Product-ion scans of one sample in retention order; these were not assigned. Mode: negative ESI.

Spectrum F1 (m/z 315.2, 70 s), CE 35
294.3 -- 100, 274.3 -- 62, 254.4 -- 60, 210.2 -- 56, 234.5 -- 52, 186.5 -- 50, 212.4 -- 47, 268.7 -- 44, 190.3 -- 36, 112.2 -- 31, 296.1 -- 31, 206.3 -- 29, 252.5 -- 26, 178.3 -- 25, 228.6 -- 25, 230.4 -- 24, 266.2 -- 22, 286.3 -- 22, 146.3 -- 19, 211.1 -- 19, 162.6 -- 19, 170.3 -- 18, 187.2 -- 18, 246.7 -- 18, 226.1 -- 14, 297.1 -- 14, 207.2 -- 12, 233.2 -- 10, 134.1 -- 10, 224.3 -- 8, 229.1 -- 7, 128.1 -- 6, 146.9 -- 6, 298.1 -- 6, 199.2 -- 5, 208.1 -- 4

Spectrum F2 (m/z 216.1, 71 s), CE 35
155.4 -- 100, 157.4 -- 39, 197.7 -- 6, 156.4 -- 4, 158.1 -- 4, 197.2 -- 2

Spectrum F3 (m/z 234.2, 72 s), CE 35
215.3 -- 100, 134.3 -- 61, 234.5 -- 41, 136.5 -- 33, 132.0 -- 21, 134.8 -- 14, 173.4 -- 14, 205.6 -- 12, 197.2 -- 10, 117.3 -- 7, 213.9 -- 6, 135.9 -- 3

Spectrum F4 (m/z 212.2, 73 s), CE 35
168.4 -- 100, 155.4 -- 92, 171.6 -- 83, 144.4 -- 58, 196.3 -- 58, 212.4 -- 58, 116.3 -- 50, 191.4 -- 33

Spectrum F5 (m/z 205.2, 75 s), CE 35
164.4 -- 100, 120.3 -- 69, 184.4 -- 65, 140.3 -- 54, 205.5 -- 43, 116.3 -- 37, 164.9 -- 37, 160.4 -- 30, 156.4 -- 25, 176.4 -- 20, 161.2 -- 15, 128.3 -- 13, 144.3 -- 7, 186.2 -- 6, 110.1 -- 4

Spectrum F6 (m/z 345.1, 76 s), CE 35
304.5 -- 100, 238.5 -- 99, 171.4 -- 59, 324.3 -- 38, 316.5 -- 36, 284.3 -- 20, 196.3 -- 13, 298.2 -- 13, 192.0 -- 12, 155.4 -- 10, 208.3 -- 10, 240.7 -- 9, 216.2 -- 8, 298.8 -- 8, 300.6 -- 7, 197.0 -- 7, 256.3 -- 6, 224.4 -- 5, 280.1 -- 5, 326.4 -- 5, 172.2 -- 4, 176.5 -- 4, 154.2 -- 3, 156.5 -- 3, 272.1 -- 3, 325.7 -- 3, 228.5 -- 3, 182.3 -- 2, 218.4 -- 2, 278.2 -- 2, 299.9 -- 2, 242.2 -- 1

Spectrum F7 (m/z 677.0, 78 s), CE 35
676.6 -- 100, 512.4 -- 49, 452.5 -- 29, 390.5 -- 29, 616.5 -- 28, 492.5 -- 28, 532.7 -- 27, 428.4 -- 26, 468.4 -- 24, 556.5 -- 23, 656.7 -- 22, 426.3 -- 21, 576.5 -- 21, 432.4 -- 21, 344.2 -- 19, 336.5 -- 18, 456.6 -- 18, 636.7 -- 18, 348.6 -- 17, 422.5 -- 17, 550.5 -- 16, 324.4 -- 16, 384.6 -- 16, 400.5 -- 16, 474.4 -- 15, 408.3 -- 14, 536.3 -- 14, 314.3 -- 14, 338.4 -- 14, 454.5 -- 14, 483.1 -- 14, 340.4 -- 13, 378.5 -- 13, 434.3 -- 13, 488.4 -- 13, 382.2 -- 13

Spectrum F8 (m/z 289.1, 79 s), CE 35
232.3 -- 100, 234.3 -- 49, 180.3 -- 30, 206.3 -- 29, 228.2 -- 29, 248.5 -- 28, 268.3 -- 24, 224.4 -- 22, 154.8 -- 16, 156.5 -- 16, 168.7 -- 14, 240.4 -- 10, 110.2 -- 10, 116.3 -- 9, 208.2 -- 9, 128.3 -- 8, 248.1 -- 8, 204.2 -- 7, 178.5 -- 7, 229.2 -- 7, 131.9 -- 6, 164.7 -- 6, 118.3 -- 5, 270.5 -- 5, 154.1 -- 5, 174.2 -- 2, 184.1 -- 2, 244.1 -- 2

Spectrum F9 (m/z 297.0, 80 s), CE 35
232.3 -- 100, 256.3 -- 85, 192.7 -- 59, 276.3 -- 43, 236.3 -- 28, 168.2 -- 26, 112.4 -- 17, 196.6 -- 17, 228.3 -- 15, 216.3 -- 9, 164.2 -- 8, 108.3 -- 7, 114.3 -- 7, 212.9 -- 7, 278.3 -- 7, 188.2 -- 6, 214.2 -- 6, 248.5 -- 6, 195.3 -- 6, 250.9 -- 6, 144.5 -- 5, 210.0 -- 5, 252.6 -- 5, 175.0 -- 3

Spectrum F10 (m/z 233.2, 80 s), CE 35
214.4 -- 100, 186.4 -- 19, 212.4 -- 13, 116.4 -- 9, 192.5 -- 9, 132.4 -- 6, 172.4 -- 4, 185.2 -- 3, 168.2 -- 2

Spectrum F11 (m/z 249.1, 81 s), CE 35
144.7 -- 100, 228.5 -- 61, 188.4 -- 54, 208.2 -- 42, 182.7 -- 36, 249.2 -- 36, 200.4 -- 32, 180.3 -- 26, 164.4 -- 20, 160.3 -- 17, 184.4 -- 17, 204.1 -- 17, 220.2 -- 14, 110.2 -- 10, 180.8 -- 7, 164.9 -- 6, 146.8 -- 2

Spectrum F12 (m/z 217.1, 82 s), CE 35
132.3 -- 100, 198.4 -- 100, 152.4 -- 78, 156.2 -- 71, 170.4 -- 67, 196.3 -- 67, 217.4 -- 51, 108.4 -- 49, 154.4 -- 42, 148.4 -- 36, 144.4 -- 33, 188.6 -- 31, 176.4 -- 27, 189.4 -- 27, 133.0 -- 24, 112.4 -- 22, 149.1 -- 16, 106.1 -- 4

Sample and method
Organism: Mus musculus
Mass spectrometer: ABI Sciex 5500 QTrap
Sample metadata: time: embryonic day 18.5; material: embryonic eye lens; genotype: wild type; method: EMS with IDA, negative mode, C18; sample source: Eye lens tissue; chromatography: Reversed phase; Thermo Accucore C18 (100 x 4.6mm, 2um)
Study: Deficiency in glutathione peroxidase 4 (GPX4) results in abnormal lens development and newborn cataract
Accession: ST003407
